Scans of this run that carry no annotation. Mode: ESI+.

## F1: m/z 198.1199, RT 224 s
124.081(999) / 138.096(767) / 110.065(473) / 96.086(310) / 110.101(145) / 198.116(130) / 123.073(100) / 106.071(89) / 94.071(88) / 81.064(83)

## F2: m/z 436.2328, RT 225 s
348.124(999) / 120.086(495) / 291.069(398) / 147.049(354) / 419.200(315) / 86.102(270) / 265.089(211) / 110.077(198) / 253.087(196) / 145.032(185)

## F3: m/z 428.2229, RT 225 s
110.077(999) / 217.137(725) / 273.127(709) / 245.132(473) / 86.102(441) / 120.086(323) / 232.079(289) / 70.072(168) / 274.130(152) / 101.076(147)

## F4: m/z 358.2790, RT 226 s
86.102(999) / 199.185(310) / 289.166(258) / 110.075(100) / 245.187(74) / 120.087(70) / 137.065(67) / 87.105(49) / 119.090(43) / 132.106(42)

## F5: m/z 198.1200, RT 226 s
124.081(999) / 138.097(682) / 110.066(468) / 96.087(330) / 120.084(107) / 81.066(104) / 106.070(104) / 125.087(94) / 121.071(78) / 123.075(78)

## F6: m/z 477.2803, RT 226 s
187.148(999) / 120.086(371) / 263.143(343) / 215.143(319) / 116.076(316) / 188.152(116) / 264.146(65) / 86.102(56) / 354.231(48) / 142.127(44)

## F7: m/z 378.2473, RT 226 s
120.085(999) / 263.143(735) / 86.103(417) / 147.122(298) / 193.126(263) / 185.170(244) / 70.072(242) / 229.159(194) / 166.090(160) / 110.077(145)

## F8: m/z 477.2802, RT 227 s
187.149(999) / 120.086(395) / 116.076(317) / 263.143(303) / 215.143(273) / 188.151(119) / 264.146(59) / 86.102(54) / 142.128(50) / 216.147(41)

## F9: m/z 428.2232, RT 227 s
273.127(999) / 110.076(282) / 217.137(221) / 86.102(202) / 120.086(197) / 255.117(182) / 245.133(165) / 216.128(146) / 232.078(116) / 274.130(115)

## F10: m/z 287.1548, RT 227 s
215.129(999) / 145.106(465) / 136.081(317) / 241.197(228) / 159.122(181) / 164.076(170) / 131.091(155) / 133.104(145) / 157.105(143) / 147.121(138)

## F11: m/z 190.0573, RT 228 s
144.049(999) / 162.060(966) / 116.054(713) / 89.044(88) / 145.052(62) / 190.054(39) / 163.061(35) / 117.041(25)

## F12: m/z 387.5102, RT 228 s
110.076(999) / 180.107(951) / 120.086(434) / 217.138(414) / 288.069(365) / 86.103(280) / 260.074(195) / 245.134(194) / 181.108(160) / 84.050(147)

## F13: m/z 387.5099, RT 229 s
180.106(999) / 110.076(243) / 124.081(155) / 181.108(119) / 120.086(112) / 217.137(80) / 288.067(72) / 303.174(70) / 86.103(69) / 260.072(44)

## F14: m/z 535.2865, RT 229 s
245.153(999) / 263.143(632) / 132.071(506) / 116.076(403) / 120.086(385) / 273.148(382) / 225.163(258) / 86.103(156) / 253.158(148) / 246.158(147)

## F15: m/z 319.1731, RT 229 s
146.065(999) / 246.140(959) / 257.167(888) / 301.157(658) / 247.146(586) / 196.101(582) / 231.118(387) / 150.096(366) / 319.170(297) / 124.080(224)

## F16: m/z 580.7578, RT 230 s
110.076(999) / 176.095(577) / 289.179(313) / 86.102(195) / 317.173(195) / 245.132(191) / 120.086(155) / 217.136(134) / 263.143(132) / 504.157(124)

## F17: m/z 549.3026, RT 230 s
146.086(999) / 259.169(682) / 263.143(507) / 287.164(378) / 116.076(310) / 239.179(286) / 120.086(264) / 100.081(139) / 267.173(108) / 260.172(99)

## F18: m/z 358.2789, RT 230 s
86.102(999) / 199.185(468) / 204.067(273) / 245.190(155) / 196.101(149) / 96.050(96) / 105.075(95) / 197.104(92) / 130.094(75) / 120.085(74)

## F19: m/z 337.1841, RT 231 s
164.075(999) / 136.080(304) / 182.085(185) / 124.081(122) / 165.078(66)

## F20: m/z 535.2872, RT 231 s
245.153(999) / 263.143(634) / 132.070(562) / 116.076(416) / 120.086(401) / 273.148(374) / 225.164(221) / 86.103(188) / 187.149(172) / 130.091(165)

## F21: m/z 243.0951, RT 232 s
172.091(999) / 198.070(852) / 216.081(688) / 243.091(579) / 170.075(267) / 145.081(218) / 200.086(136) / 130.069(86) / 173.094(85) / 199.073(83)

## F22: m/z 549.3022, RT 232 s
146.086(999) / 259.169(801) / 263.143(480) / 287.164(362) / 116.076(301) / 120.086(211) / 239.180(133) / 100.081(129) / 260.171(128) / 264.145(86)

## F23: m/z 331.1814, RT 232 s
259.155(999) / 260.158(108) / 269.195(79) / 251.184(35) / 241.197(32) / 171.122(28) / 287.205(28) / 145.106(27) / 211.150(26) / 201.115(23)

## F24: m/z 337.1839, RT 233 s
164.075(999) / 136.081(289) / 124.081(192) / 182.085(169) / 165.079(79) / 166.090(64) / 148.079(33) / 180.071(32) / 96.088(25) / 145.108(22)

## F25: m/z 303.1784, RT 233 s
180.106(999) / 124.081(318) / 257.131(113) / 181.107(110) / 120.086(88) / 138.097(77) / 229.135(71) / 121.097(60) / 243.114(60) / 107.091(52)

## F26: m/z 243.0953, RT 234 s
172.091(999) / 198.070(775) / 216.081(627) / 243.091(520) / 170.076(262) / 145.081(190) / 200.085(120) / 130.070(97) / 199.073(93) / 173.095(70)

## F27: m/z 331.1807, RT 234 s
259.155(999) / 260.159(105) / 269.192(58) / 273.168(41) / 137.100(36) / 225.092(35) / 251.181(33) / 119.090(33) / 241.200(32) / 171.120(28)

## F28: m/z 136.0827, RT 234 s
91.059(999) / 118.069(455) / 117.063(387) / 119.076(72) / 92.061(59) / 105.048(44)

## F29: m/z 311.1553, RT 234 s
126.097(999) / 166.091(799) / 83.091(419) / 138.096(409) / 107.054(405) / 291.173(316) / 124.083(105) / 121.034(96) / 249.165(91) / 167.096(91)

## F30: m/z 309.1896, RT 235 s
126.096(999) / 166.091(906) / 83.091(488) / 138.096(426) / 291.174(241) / 164.075(124) / 124.080(108) / 167.094(75) / 263.180(74) / 136.080(70)

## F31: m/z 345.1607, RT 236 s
345.156(999) / 273.134(997) / 287.148(112) / 309.089(83) / 159.096(82) / 274.137(76) / 147.121(66) / 327.107(66) / 195.123(63) / 145.106(59)

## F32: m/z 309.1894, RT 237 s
166.091(999) / 126.096(877) / 83.092(458) / 138.096(409) / 291.176(180) / 107.054(155) / 124.080(126) / 120.085(119) / 162.062(92) / 164.074(85)

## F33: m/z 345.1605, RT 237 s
273.134(999) / 159.096(216) / 287.149(127) / 309.091(115) / 327.103(68) / 274.137(64) / 299.106(57) / 147.123(53) / 183.121(53) / 175.117(52)

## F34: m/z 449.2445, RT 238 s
377.217(999) / 308.115(522) / 180.108(328) / 378.218(277) / 290.104(181) / 159.096(164) / 124.080(154) / 120.086(150) / 309.118(150) / 262.113(132)

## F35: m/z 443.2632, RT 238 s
206.121(999) / 295.205(349) / 130.127(271) / 278.178(209) / 107.054(154) / 207.124(153) / 296.208(79) / 277.195(78) / 443.258(51) / 279.181(41)

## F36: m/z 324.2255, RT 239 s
133.106(999) / 105.075(757) / 147.122(703) / 131.090(472) / 175.116(461) / 149.101(400) / 91.060(347) / 86.102(327) / 151.116(262) / 151.079(227)

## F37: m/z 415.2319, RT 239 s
220.137(999) / 137.064(764) / 250.147(751) / 237.164(688) / 267.175(539) / 159.096(393) / 413.254(314) / 107.054(268) / 127.092(215) / 221.140(214)

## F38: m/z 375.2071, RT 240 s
303.181(999) / 375.202(843) / 304.185(117) / 120.086(35) / 305.187(22) / 317.196(20)

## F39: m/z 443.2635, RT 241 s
250.148(999) / 267.174(827) / 137.064(563) / 206.121(310) / 251.151(121) / 179.075(118) / 295.205(98) / 268.177(97) / 130.128(71) / 107.054(64)

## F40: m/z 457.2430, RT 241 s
206.122(999) / 309.184(535) / 229.159(400) / 126.097(339) / 144.107(281) / 292.159(212) / 207.123(193) / 107.054(174) / 251.142(139) / 120.085(106)

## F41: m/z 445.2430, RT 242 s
250.147(999) / 267.174(709) / 137.064(641) / 251.151(159) / 268.177(122) / 179.074(120) / 138.068(57) / 72.087(53) / 249.163(21)

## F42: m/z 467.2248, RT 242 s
156.082(999) / 110.076(606) / 452.193(149) / 258.114(111) / 453.198(88) / 157.085(75) / 244.098(73) / 465.238(70) / 84.087(61) / 378.100(59)

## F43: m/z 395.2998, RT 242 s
377.283(999) / 359.273(572) / 342.245(553) / 360.262(278) / 271.172(272) / 378.282(253) / 120.087(251) / 175.080(223) / 243.178(216) / 107.092(207)

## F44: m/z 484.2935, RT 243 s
206.122(999) / 156.081(593) / 110.077(515) / 438.299(492) / 318.221(490) / 482.286(375) / 336.231(357) / 180.105(181) / 277.197(151) / 319.213(146)

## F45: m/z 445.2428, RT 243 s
250.148(999) / 137.064(778) / 267.174(643) / 251.151(181) / 179.075(141) / 268.178(113) / 72.087(71) / 138.068(68)

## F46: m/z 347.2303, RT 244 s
273.171(999) / 345.191(675) / 159.122(320) / 145.106(261) / 329.215(251) / 157.106(199) / 147.121(194) / 161.137(174) / 311.204(169) / 171.122(148)

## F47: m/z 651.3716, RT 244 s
359.199(999) / 387.194(746) / 341.189(639) / 264.127(563) / 369.184(523) / 311.179(451) / 339.173(414) / 377.210(409) / 482.268(390) / 500.278(385)

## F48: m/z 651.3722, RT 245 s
359.200(999) / 387.195(661) / 341.189(645) / 264.127(599) / 311.179(472) / 369.184(469) / 377.210(391) / 282.137(376) / 339.174(364) / 482.268(314)

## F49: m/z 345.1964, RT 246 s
273.171(999) / 345.192(866) / 274.174(106)

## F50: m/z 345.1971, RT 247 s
273.170(999) / 274.174(121)

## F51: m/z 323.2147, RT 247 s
164.075(999) / 136.081(639) / 131.075(483) / 138.096(445) / 103.081(126) / 149.084(108) / 152.075(94) / 148.081(90) / 165.078(84) / 124.080(79)

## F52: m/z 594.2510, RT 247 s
478.263(999) / 335.239(775) / 460.254(665) / 479.266(307) / 208.067(223) / 353.250(200) / 461.256(189) / 336.242(188) / 126.027(178) / 227.147(152)

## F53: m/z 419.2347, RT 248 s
347.207(999) / 348.211(137) / 167.073(93) / 181.055(46) / 349.213(34) / 289.168(30) / 173.065(27) / 84.087(26) / 97.067(23) / 361.220(23)

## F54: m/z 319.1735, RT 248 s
148.080(999) / 194.085(699) / 166.091(636) / 134.065(208) / 176.075(157) / 149.085(125) / 135.072(102) / 106.070(83) / 195.088(59) / 124.081(59)

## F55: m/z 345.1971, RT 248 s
273.171(999) / 274.174(113)

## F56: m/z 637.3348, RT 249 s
536.237(999) / 319.168(729) / 166.091(642) / 301.158(599) / 194.085(418) / 273.163(401) / 537.239(370) / 148.080(279) / 291.173(173) / 320.172(148)

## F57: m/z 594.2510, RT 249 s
462.269(999) / 337.255(456) / 463.272(218) / 126.027(156) / 319.245(138) / 208.068(132) / 227.147(112) / 338.258(89) / 480.279(85) / 478.264(72)

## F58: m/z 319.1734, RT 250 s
148.080(999) / 194.085(724) / 166.091(698) / 134.065(197) / 176.075(150) / 149.085(108) / 135.072(91) / 136.080(61) / 259.147(58) / 124.081(54)

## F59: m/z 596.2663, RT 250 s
462.270(999) / 337.256(474) / 463.273(311) / 126.027(156) / 319.246(149) / 338.259(137) / 227.147(121) / 208.068(120) / 480.280(81) / 464.271(72)

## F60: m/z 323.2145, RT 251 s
131.075(999) / 166.091(325) / 126.096(310) / 103.081(298) / 291.171(153) / 83.091(153) / 85.070(128) / 138.095(87) / 59.057(84) / 164.075(79)

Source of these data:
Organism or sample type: Mus musculus
MS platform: impact
Study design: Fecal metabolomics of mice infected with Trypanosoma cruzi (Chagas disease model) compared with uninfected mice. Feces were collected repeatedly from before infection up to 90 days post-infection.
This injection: time: day 35 post-infection; latitude and longitude as deposited: 32.84 N, 117.26 W; health: Chagas disease (infected); method: LC-MS C18 positive ESI, maXis Impact; extract: 50% methanol; infection phase: post; material: feces; treatment: Trypanosoma cruzi infection (CL+Luc)
Accession: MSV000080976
